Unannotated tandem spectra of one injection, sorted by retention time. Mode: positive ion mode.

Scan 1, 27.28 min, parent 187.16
m/z	Intensität [%]
71.01	8.5
87.81	11.2
88.81	16.1
99.43	14.7
103.90	8.1
114.77	28.0
128.81	40.5
135.94	4.9
141.81	4.6
145.23	22.1
146.53	41.8
148.71	4.8
153.70	19.0
158.84	15.1
159.75	17.0
163.81	100.0
169.15	60.7
170.00	16.7
172.15	5.7
181.62	68.1
182.63	5.7

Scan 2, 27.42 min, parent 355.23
m/z	Intensität [%]
131.09	13.9
133.09	9.0
134.98	14.2
149.04	15.8
152.72	8.9
156.96	18.2
159.19	14.6
172.85	12.0
182.65	16.7
185.05	21.4
189.11	11.7
199.22	15.8
209.13	23.1
212.99	52.2
215.19	12.6
223.17	17.0
227.07	33.7
237.31	21.1
239.24	9.5
241.05	29.0
245.05	17.3
246.68	10.1
252.94	15.4
261.13	9.0
263.36	12.2
267.24	13.3
271.04	8.9
273.06	20.3
277.24	17.5
284.82	32.9
291.15	19.7
299.15	15.0
308.93	20.5
319.26	60.8
336.40	14.9
337.21	100.0

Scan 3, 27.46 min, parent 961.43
m/z	Intensität [%]
392.65	4.9
518.83	39.7
632.97	28.9
643.26	64.7
656.86	60.4
681.27	23.2
756.24	59.0
764.01	100.0
775.67	24.0
809.82	51.8
833.77	62.8
837.98	55.4
870.22	8.4
877.19	23.1
892.84	28.1
896.73	46.9
901.36	17.8
902.68	24.0
904.38	34.2
916.78	14.2
918.38	31.5
930.73	21.3
933.33	17.6
942.33	95.8
943.31	11.8
945.24	10.4
961.69	40.1

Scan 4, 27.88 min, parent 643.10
m/z	Intensität [%]
194.32	4.7
327.98	7.4
333.05	100.0
361.51	5.8
440.38	4.7
495.63	11.1
512.95	4.7
527.22	4.8
566.10	4.7
572.26	8.1
625.22	8.6

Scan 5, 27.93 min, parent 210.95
m/z	Intensität [%]
69.87	33.7
85.91	51.2
94.87	6.7
97.96	7.5
106.43	5.2
126.86	17.3
128.67	19.2
138.05	9.8
147.00	11.9
153.79	5.2
155.07	17.4
166.16	9.1
167.25	6.1
168.98	4.2
181.08	5.1
181.97	6.1
182.98	100.0
191.81	5.2
192.90	49.3
193.78	22.6
209.13	4.8

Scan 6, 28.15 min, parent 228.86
m/z	Intensität [%]
82.79	5.6
128.79	38.0
140.90	21.9
146.76	57.3
186.62	10.7
192.89	10.8
200.08	6.4
203.68	4.5
204.76	4.1
210.00	9.9
210.86	100.0
215.47	5.1
216.62	4.4
229.08	10.7

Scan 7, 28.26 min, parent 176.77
m/z	Intensität [%]
82.98	7.0
107.13	5.3
112.90	8.3
118.03	4.6
132.96	14.1
135.06	11.8
148.83	5.8
153.38	11.2
158.81	57.5
162.26	5.2
163.70	26.1
165.17	19.9
165.86	2.7
172.66	16.0
176.63	100.0

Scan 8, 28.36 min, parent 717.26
m/z	Intensität [%]
271.33	17.5
337.95	23.3
390.28	23.9
448.87	20.5
515.16	70.5
517.02	13.0
531.26	4.5
545.81	21.6
554.17	27.6
572.23	100.0
587.14	47.7
626.91	14.7
631.47	12.4
677.01	31.9
687.18	57.7
688.80	7.6
693.87	45.9
698.48	24.9
699.53	32.2
717.30	66.7

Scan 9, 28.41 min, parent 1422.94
m/z	Intensität [%]
442.60	8.3
468.37	8.8
634.23	15.6
836.71	23.9
879.93	10.6
945.78	14.7
966.04	12.3
978.15	35.5
978.88	11.4
1077.47	56.9
1078.32	50.0
1090.40	18.5
1136.06	16.0
1178.34	20.7
1181.27	31.3
1190.15	35.2
1270.25	23.8
1286.66	5.0
1289.72	43.4
1290.91	100.0
1311.58	26.5
1336.34	27.1
1337.30	23.1
1339.31	7.1
1347.70	7.2
1353.78	84.7
1354.56	23.5
1363.62	22.9
1375.72	22.4
1384.63	11.7
1412.92	5.9

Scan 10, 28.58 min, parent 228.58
m/z	Intensität [%]
70.90	8.2
100.04	9.9
128.47	7.1
141.10	8.6
146.30	8.9
158.10	7.4
160.12	7.4
160.91	11.1
163.88	12.7
173.04	4.5
186.71	100.0
200.00	6.1
201.22	22.7
203.69	10.3
204.55	59.8
210.17	35.0
211.05	29.1
226.18	7.5

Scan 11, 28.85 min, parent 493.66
m/z	Intensität [%]
216.70	16.5
250.87	16.6
258.46	14.1
289.13	10.6
308.97	42.2
329.06	11.3
362.86	12.9
373.63	2.8
406.74	2.8
408.65	17.5
417.56	14.7
420.06	7.6
424.96	9.8
431.85	8.0
434.66	46.1
435.83	3.6
437.15	2.0
448.09	30.7
463.05	40.5
465.21	3.9
466.23	23.2
475.50	8.3
476.65	6.0
485.59	5.9
493.43	100.0

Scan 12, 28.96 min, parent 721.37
m/z	Intensität [%]
375.77	42.5
403.44	21.1
444.25	9.1
458.76	44.5
459.97	17.2
466.45	8.3
509.22	31.3
533.25	63.1
547.98	26.2
551.30	6.0
555.15	19.9
603.35	6.5
633.09	32.1
635.11	5.6
653.05	85.2
677.50	16.1
678.43	38.2
691.62	33.8
692.79	7.0
702.02	26.6
702.93	100.0
721.64	72.7

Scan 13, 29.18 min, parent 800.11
m/z	Intensität [%]
269.76	20.3
390.92	27.0
426.59	6.5
475.60	37.9
494.02	5.7
506.35	16.7
519.65	18.4
561.38	6.8
589.11	5.8
607.59	28.5
621.17	8.4
624.49	39.9
671.79	26.9
681.05	22.2
681.97	4.4
714.03	66.7
727.24	34.3
731.15	76.2
737.13	80.7
741.27	100.0
742.25	33.3
749.93	44.8
753.51	25.2
764.01	12.8
767.29	40.7
768.61	12.1
771.45	38.8
778.55	42.9
782.27	54.2
784.11	13.6

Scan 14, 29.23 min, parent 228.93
m/z	Intensität [%]
110.34	4.6
111.10	6.8
126.76	7.8
128.81	47.2
141.05	9.7
145.35	7.3
146.81	45.6
162.84	5.7
172.98	5.9
185.26	4.0
186.97	20.7
192.18	5.2
193.04	27.1
204.47	12.3
210.07	27.6
210.92	100.0
211.97	7.6
228.66	29.8

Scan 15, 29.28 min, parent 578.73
m/z	Intensität [%]
209.91	18.2
257.06	15.6
265.14	81.8
265.92	23.1
299.00	6.0
327.18	33.6
395.83	15.3
433.50	27.8
434.46	23.7
441.94	16.1
451.88	34.5
461.61	37.5
478.23	23.8
484.21	20.8
493.20	52.7
497.24	57.9
506.57	26.5
509.76	28.8
510.81	56.7
518.83	35.2
523.40	21.5
526.65	5.9
528.27	12.5
532.91	18.9
542.25	5.2
546.44	39.5
550.38	48.2
553.87	6.0
557.57	58.8
559.47	66.9
560.16	12.4
560.96	100.0
576.04	14.6
578.83	19.7

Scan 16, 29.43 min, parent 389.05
m/z	Intensität [%]
245.03	4.2
270.99	15.6
317.11	11.2
334.55	4.5
335.21	37.4
353.13	100.0
370.32	8.2
371.10	57.4

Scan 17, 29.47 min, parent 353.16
m/z	Intensität [%]
223.18	5.5
235.14	7.5
239.04	5.1
241.10	5.1
253.03	22.8
271.05	79.2
284.97	7.4
296.98	5.3
307.28	5.1
317.24	45.1
335.14	100.0

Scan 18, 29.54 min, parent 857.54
m/z	Intensität [%]
342.50	45.2
445.98	15.2
451.27	100.0
508.75	7.6
541.66	15.6
551.88	25.3
604.30	15.4
637.93	9.7
646.25	13.1
654.76	21.5
671.22	22.7
684.14	10.6
717.07	17.2
720.37	8.8
788.57	12.6
789.74	47.5
800.36	29.9
801.45	15.5
807.28	30.9
822.15	32.7
826.88	47.0
833.80	4.8
838.89	32.4
852.58	8.4
855.91	24.4
857.31	34.1

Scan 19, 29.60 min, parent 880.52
m/z	Intensität [%]
415.37	16.8
434.56	19.3
451.43	100.0
489.14	27.5
490.98	18.0
492.69	22.6
569.94	4.7
596.66	35.0
631.96	41.7
642.87	4.3
662.76	6.1
676.91	5.2
691.18	28.8
700.61	31.4
743.71	37.5
749.60	6.3
752.06	9.4
762.56	26.1
776.73	28.5
782.68	14.3
794.27	17.2
812.01	43.1
819.48	6.9
820.84	20.4
822.48	16.5
824.23	11.2
830.84	17.4
843.58	31.7
851.62	8.3
853.13	11.8
863.52	10.6
864.86	8.1
877.60	32.0
878.37	16.4

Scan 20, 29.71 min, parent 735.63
m/z	Intensität [%]
313.78	43.8
357.02	65.2
446.95	35.6
449.80	31.0
465.02	8.2
466.13	74.4
530.23	23.0
531.72	17.0
533.71	65.6
576.37	37.8
599.94	48.6
623.48	19.0
666.91	42.4
674.82	27.6
678.10	93.3
691.94	100.0
705.39	39.2
708.28	21.8
716.25	99.5
717.35	45.0
735.49	63.6

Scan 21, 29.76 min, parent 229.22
m/z	Intensität [%]
67.06	5.2
82.98	6.1
101.02	4.8
110.98	4.6
128.13	6.7
128.87	70.9
140.79	17.2
146.75	43.7
182.85	4.6
186.86	4.2
193.11	10.5
210.17	16.0
210.92	100.0
227.51	6.4
229.28	4.8

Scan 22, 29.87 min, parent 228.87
m/z	Intensität [%]
70.89	13.3
82.34	12.7
100.98	5.8
111.07	9.0
128.77	38.4
141.00	12.0
146.76	73.0
181.03	5.9
186.97	10.3
193.02	32.9
204.36	10.5
208.25	4.3
210.15	35.9
210.93	100.0
217.57	8.2
229.08	14.8

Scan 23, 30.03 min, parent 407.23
m/z	Intensität [%]
334.93	4.1
353.12	55.4
370.97	26.4
388.17	13.2
389.04	100.0
407.31	4.5

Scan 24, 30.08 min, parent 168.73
m/z	Intensität [%]
56.62	12.4
59.13	48.8
71.23	52.5
106.99	62.7
108.98	50.0
109.64	47.6
111.63	41.1
112.26	11.3
123.18	80.4
133.19	14.9
139.69	61.8
141.82	52.7
144.60	82.3
149.06	18.8
150.31	93.0
151.03	69.9
156.15	58.0
157.69	10.6
168.89	100.0

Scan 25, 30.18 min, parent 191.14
m/z	Intensität [%]
70.79	9.1
96.82	24.5
129.21	6.6
131.03	14.4
149.18	14.9
152.89	4.5
158.82	16.2
161.10	14.7
162.11	21.1
166.56	7.6
167.56	30.9
172.38	8.7
173.14	100.0
174.00	4.4
176.09	11.6
184.99	7.2
186.53	4.2
190.99	20.3

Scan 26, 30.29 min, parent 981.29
m/z	Intensität [%]
604.25	33.4
633.80	20.5
710.30	34.2
737.19	17.6
745.47	23.0
780.36	36.9
807.55	44.8
845.07	17.4
867.10	100.0
868.86	57.5
878.02	31.1
882.26	8.3
894.43	34.4
901.46	18.8
903.46	84.5
909.43	36.7
924.93	24.7
930.95	25.8
938.26	44.5
953.03	22.6
954.48	32.6
957.69	16.0
963.32	61.9

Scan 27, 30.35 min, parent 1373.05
m/z	Intensität [%]
717.24	100.0
916.76	7.5
970.76	9.5
979.17	5.6
1038.12	22.5
1211.96	36.8
1219.46	7.7
1236.78	46.5
1286.06	34.7
1304.03	22.2
1310.61	37.6
1312.52	27.5
1314.66	8.8
1315.72	4.2
1323.11	91.8
1324.62	9.8
1355.72	9.8
1372.94	31.8

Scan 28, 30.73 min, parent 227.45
m/z	Intensität [%]
85.66	19.4
90.92	11.8
100.09	15.1
114.15	11.7
116.79	5.3
126.97	8.7
158.75	70.0
170.96	5.4
177.36	10.8
180.92	12.2
182.79	4.8
183.91	5.7
185.00	18.4
186.10	4.4
191.23	8.9
192.20	10.7
198.10	5.0
199.08	16.4
199.93	15.0
208.95	100.0
210.04	13.9
212.83	6.5
227.20	31.7

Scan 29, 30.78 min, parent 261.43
m/z	Intensität [%]
86.01	16.3
119.93	11.3
162.63	16.7
172.03	8.8
172.81	17.5
175.94	8.8
181.20	5.9
185.03	25.3
188.80	8.6
195.76	18.6
197.06	13.9
198.78	18.5
201.14	7.2
205.03	5.0
205.71	25.7
208.67	25.5
212.58	8.5
213.86	27.7
215.03	54.2
217.08	12.0
218.40	6.9
219.21	47.8
219.85	47.5
231.60	17.3
233.01	41.4
236.82	43.4
237.49	24.9
238.59	11.0
239.43	16.9
243.18	100.0
244.07	28.8
250.29	8.6
261.24	22.1

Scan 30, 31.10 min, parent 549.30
m/z	Intensität [%]
186.18	11.4
188.12	8.2
194.88	4.3
233.07	13.4
237.13	5.6
251.21	4.1
279.19	5.5
293.29	8.4
298.65	9.7
299.27	100.0
433.25	11.6
449.79	7.7
476.08	7.5
480.78	6.0
481.93	6.1
486.06	8.7
496.61	4.7
502.21	5.7
505.63	16.4
506.57	7.2
509.55	4.5
520.36	14.1
528.84	9.9
530.81	13.6
531.55	6.4
549.46	97.7

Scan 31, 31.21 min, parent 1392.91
m/z	Intensität [%]
874.97	37.0
1017.07	12.3
1030.85	40.4
1059.88	31.0
1151.04	25.1
1161.28	61.4
1162.80	34.7
1205.42	13.3
1211.53	14.1
1256.64	100.0
1262.16	21.2
1264.53	34.9
1285.99	25.3
1291.03	46.1
1307.62	60.3
1311.54	37.2
1324.80	43.4
1329.34	49.4
1332.61	4.2
1335.37	22.5
1345.41	8.4
1352.10	39.8
1357.22	9.4
1374.25	20.5
1383.64	50.6
1392.91	8.2

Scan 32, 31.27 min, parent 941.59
m/z	Intensität [%]
402.68	38.6
567.88	10.0
629.16	37.4
668.68	13.5
676.87	6.7
698.21	6.0
702.62	10.0
707.02	59.6
732.12	13.6
737.10	15.6
752.26	54.6
798.63	33.8
805.31	59.7
811.89	30.4
828.96	15.5
834.48	18.8
867.81	30.4
868.57	4.8
873.48	100.0
874.08	18.1
880.67	13.3
882.99	53.4
892.17	7.9
895.13	9.4
908.03	30.0
922.43	56.8
923.53	35.4
931.60	23.3
939.97	72.2
941.70	37.4

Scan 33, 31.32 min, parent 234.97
m/z	Intensität [%]
79.01	7.6
91.00	7.4
122.90	5.9
149.22	16.3
150.75	15.4
162.26	6.5
175.19	12.0
178.95	100.0
188.23	10.7
189.03	26.4
192.80	26.0
206.17	16.7
207.47	9.3
210.86	20.4
212.66	10.0
216.58	48.6
217.29	20.3
218.29	10.3
219.49	4.9
220.29	5.3
221.76	12.4
224.40	12.0
229.54	12.1
231.83	21.5
235.27	44.6

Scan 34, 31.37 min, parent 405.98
m/z	Intensität [%]
157.21	15.2
159.15	27.8
178.25	73.0
223.76	11.4
251.09	32.3
265.76	10.4
277.33	48.3
288.03	85.8
293.62	100.0
308.59	37.9
315.30	39.2
316.13	7.8
324.13	10.7
326.27	35.7
328.02	14.6
331.87	57.7
335.41	22.6
336.70	48.9
337.70	14.4
340.74	11.3
343.96	48.3
345.37	35.4
362.08	15.7
369.02	17.3
369.85	13.9
372.56	40.1
376.07	14.4
376.87	64.8
378.15	12.7
382.63	41.2
387.03	97.7
389.00	10.4
399.31	24.2
403.60	38.6
406.28	28.5

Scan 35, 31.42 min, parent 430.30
m/z	Intensität [%]
220.21	6.3
296.71	5.8
311.20	100.0
356.94	4.6
358.40	16.9
359.12	7.7
359.75	28.8
360.82	4.4
375.37	5.4
397.59	6.1
412.06	10.0

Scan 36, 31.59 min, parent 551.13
m/z	Intensität [%]
239.07	18.0
251.13	25.6
299.15	89.9
300.04	100.0
307.22	23.6
308.19	6.2
322.86	38.7
349.19	44.3
353.33	44.2
356.82	31.2
392.09	43.7
423.01	74.4
444.07	24.3
447.01	6.4
451.09	36.2
472.20	11.5
476.01	13.6
479.35	10.2
483.35	81.3
490.44	59.0
491.60	58.4
493.17	32.2
498.37	34.1
505.26	42.6
508.21	24.1
510.98	53.9
525.61	20.3
532.14	6.9
533.36	48.0
534.19	5.6
551.22	48.4

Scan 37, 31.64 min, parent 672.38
m/z	Intensität [%]
330.53	29.0
416.26	33.7
494.25	5.3
518.26	24.7
540.87	14.8
545.59	58.5
556.94	8.0
568.14	4.1
598.63	54.0
613.95	11.7
621.73	6.3
629.31	100.0
643.02	24.0
654.03	56.0

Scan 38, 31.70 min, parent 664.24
m/z	Intensität [%]
213.22	29.7
221.94	14.2
298.39	10.2
307.18	14.5
334.24	8.4
437.66	9.4
450.13	39.3
453.35	8.7
516.44	9.4
564.81	21.8
595.93	10.7
606.29	19.7
607.40	28.3
608.22	10.1
613.25	56.0
614.77	4.9
633.72	5.5
635.77	62.7
646.22	51.1
649.44	8.9
656.95	14.5
664.29	100.0

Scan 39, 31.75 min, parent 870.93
m/z	Intensität [%]
530.79	5.0
557.42	9.5
601.66	6.9
612.27	13.1
633.02	8.4
646.04	20.4
692.04	27.2
708.10	13.7
716.26	10.6
735.19	33.5
760.60	17.7
785.05	27.3
796.75	10.5
802.08	100.0
807.80	13.5
811.22	4.9
812.76	21.2
820.36	5.3
822.01	9.6
832.08	8.2
834.29	6.2
836.12	24.2
844.66	15.9
852.76	71.8

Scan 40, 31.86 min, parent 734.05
m/z	Intensität [%]
310.67	8.4
325.94	9.5
377.28	5.2
386.50	22.0
431.20	18.9
435.87	100.0
444.55	15.2
458.15	7.5
466.26	63.3
470.03	10.1
478.40	33.5
591.16	17.8
592.97	15.8
598.00	12.3
643.02	10.3
653.16	19.0
664.19	57.2
665.37	81.8
674.35	8.5
677.03	11.8
691.95	17.5
697.71	40.9
705.32	61.4
713.64	4.9
715.21	18.5
716.14	84.8
730.74	15.1
733.67	71.7

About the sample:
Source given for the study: lichen-associated bacterial communities
Instrument: Ion trap LC/MS Thermo
Preparation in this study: Bacterial extracts analysed by LC-MS on a Thermo ion trap instrument in positive ionisation mode.
Sample: method: positive mode, ion trap LC-MS
Project: lichen-associated bacterial communities extracts positive mode
